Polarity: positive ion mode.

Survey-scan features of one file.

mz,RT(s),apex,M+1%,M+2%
550.550,894,2.5e1,-,-
165.997,894,2.4e1,-,-
496.503,894,2.0e1,-,-
467.282,894,4.4e1,-,-
539.206,894,3.6e1,-,-
536.532,894,2.7e1,-,-
518.481,894,1.4e1,-,-
101.971,894,1.2e1,-,-
623.647,894,1.1e1,-,-
538.216,894,1.0e1,-,-
381.213,894,1.0e1,-,-
302.989,895,3.3e1,-,-
101.012,895,1.9e1,-,-
113.969,895,1.6e1,-,-
149.025,895,9.1e0,-,-
314.289,896,4.1e1,-,-
478.447,896,1.1e1,-,-
616.586,896,1.1e1,-,-
534.509,896,2.1e1,-,-
179.000,896,1.5e1,-,-
156.993,896,1.4e1,-,-
519.486,896,1.3e1,-,-
605.598,896,1.1e1,-,-
521.482,896,9.1e0,-,-
125.974,896,8.9e0,-,-
485.295,897,3.4e1,-,-
580.226,897,2.2e1,-,-
492.472,897,1.5e1,-,-
100.016,897,3.4e1,-,-
449.272,897,2.7e1,-,-
568.588,897,2.3e1,-,-
582.606,897,1.6e1,-,-
537.532,897,1.4e1,-,-
507.482,897,1.4e1,-,-
505.264,898,2.5e1,-,-
580.595,898,2.4e1,-,-
644.619,898,1.8e1,-,-
563.549,898,1.4e1,-,-
465.269,899,4.6e1,-,-
263.247,899,3.0e1,-,-
538.532,899,2.5e1,-,-
355.355,899,2.2e1,-,-
340.175,899,2.1e1,-,-
100.964,899,2.0e1,-,-
639.154,899,1.5e1,-,-
572.515,899,1.1e1,-,-
109.525,899,9.1e0,-,-
566.568,899,2.7e1,-,-
534.519,899,2.6e1,-,-
399.410,899,2.5e1,-,-
552.557,899,2.4e1,-,-
567.586,899,1.8e1,-,-
715.197,899,1.3e1,-,-
377.331,899,1.2e1,-,-
111.980,899,7.3e0,-,-
498.512,900,2.0e1,-,-
650.683,900,1.9e1,-,-
596.620,900,1.4e1,-,-
553.553,900,1.4e1,-,-
535.509,900,1.0e1,-,-
246.890,900,9.1e0,-,-
145.961,900,4.1e1,-,-
562.540,900,2.5e1,-,-
554.577,900,2.4e1,-,-
633.619,900,1.7e1,-,-
504.470,900,1.2e1,-,-
581.233,900,1.0e1,-,-
223.997,901,4.7e1,-,-
376.331,901,3.9e1,-,-
572.528,901,1.0e1,-,-
508.494,901,2.7e1,-,-
338.351,901,2.6e1,-,-
606.603,902,2.5e1,-,-
602.574,902,2.4e1,-,-
590.562,902,2.3e1,-,-
113.523,902,1.2e1,-,-
311.271,902,1.1e1,-,-
502.407,902,8.1e0,-,-
138.985,902,3.2e1,-,-
522.512,902,2.5e1,-,-
646.655,902,2.2e1,-,-
616.594,902,2.1e1,-,-
676.668,902,1.9e1,-,-
137.972,902,1.7e1,-,-
102.510,902,1.6e1,-,-
518.482,902,1.3e1,-,-
639.167,902,1.2e1,-,-
452.417,902,9.4e0,-,-
580.581,903,2.7e1,-,-
588.568,903,1.7e1,-,-
271.256,903,1.3e1,-,-
597.606,903,1.2e1,-,-
215.896,903,1.0e1,-,-
704.697,903,9.8e0,-,-
533.496,903,8.1e0,-,-
601.544,903,8.1e0,-,-
622.630,903,2.2e1,-,-
273.176,903,9.0e0,-,-
101.513,904,3.1e1,-,-
634.635,904,2.9e1,-,-
498.528,904,2.0e1,-,-
600.567,904,1.7e1,-,-
103.964,904,1.3e1,-,-
664.686,904,1.3e1,-,-
178.993,904,1.2e1,-,-
182.199,904,1.1e1,-,-
508.286,904,2.7e1,-,-
592.598,904,2.4e1,-,-
313.912,904,2.3e1,-,-
256.921,904,2.1e1,-,-
567.567,904,1.4e1,-,-
291.272,905,3.3e1,-,-
534.514,905,3.0e1,-,-
582.241,905,1.0e1,-,-
522.519,905,2.7e1,-,-
157.001,905,2.1e1,-,-
244.894,905,2.0e1,-,-
241.893,905,1.9e1,-,-
542.220,906,2.6e1,-,-
495.482,906,1.0e1,-,-
101.510,906,3.0e1,-,-
636.642,906,2.2e1,-,-
650.638,906,2.1e1,-,-
539.553,906,2.0e1,-,-
648.663,906,2.0e1,-,-
568.598,906,1.9e1,-,-
561.545,906,1.2e1,-,-
309.316,907,2.5e1,-,-
449.279,907,2.5e1,-,-
540.554,907,2.4e1,-,-
103.962,907,1.8e1,-,-
551.545,907,1.7e1,-,-
618.599,907,2.5e1,-,-
498.514,907,1.8e1,-,-
185.993,907,1.3e1,-,-
624.648,908,1.9e1,-,-
927.253,908,1.2e1,-,-
101.513,908,3.8e1,-,-
110.021,908,2.3e1,-,-
494.489,908,2.3e1,-,-
547.507,908,1.5e1,-,-
589.547,908,1.5e1,-,-
183.972,908,1.4e1,-,-
165.996,909,3.8e1,-,-
596.609,909,2.6e1,-,-
538.234,909,1.3e1,-,-
186.988,909,5.5e1,-,-
284.924,909,4.6e1,-,-
512.523,909,2.6e1,-,-
485.303,909,2.6e1,-,-
580.587,909,2.5e1,-,-
660.633,909,2.1e1,-,-
286.918,909,2.0e1,-,-
554.580,909,1.9e1,-,-
602.575,910,2.0e1,-,-
546.515,910,1.8e1,-,-
381.221,910,1.5e1,-,-
606.610,910,2.8e1,-,-
633.630,910,1.4e1,-,-
314.288,911,3.1e1,-,-
146.990,911,2.9e1,-,-
563.537,911,1.9e1,-,-
549.523,911,1.8e1,-,-
692.710,911,1.4e1,-,-
154.984,911,1.3e1,-,-
284.921,911,4.2e1,-,-
524.525,911,3.9e1,-,-
520.499,911,2.9e1,-,-
114.019,911,2.8e1,-,-
100.962,911,2.1e1,-,-
111.282,911,8.3e0,-,-
579.569,912,1.8e1,-,-
558.513,912,1.5e1,-,-
101.015,912,4.2e1,-,-
522.508,912,3.6e1,-,-
103.960,912,1.7e1,-,-
660.648,912,1.7e1,-,-
507.485,912,1.4e1,-,-
504.459,912,1.1e1,-,-
105.962,913,1.1e1,-,-
554.460,913,9.3e0,-,-
301.157,913,8.1e0,-,-
536.533,913,3.3e1,-,-
574.547,913,2.8e1,-,-
646.640,913,2.7e1,-,-
565.565,913,2.0e1,-,-
111.285,913,8.1e0,-,-
608.629,914,3.5e1,-,-
606.616,914,3.3e1,-,-
256.920,914,2.6e1,-,-
605.588,914,2.1e1,-,-
156.991,914,1.8e1,-,-
467.284,914,3.3e1,-,-
110.024,914,2.1e1,-,-
662.645,914,1.9e1,-,-
572.535,914,1.6e1,-,-
527.544,914,1.4e1,-,-
102.510,914,1.2e1,-,-
643.620,914,8.1e0,-,-
541.217,915,4.8e1,-,-
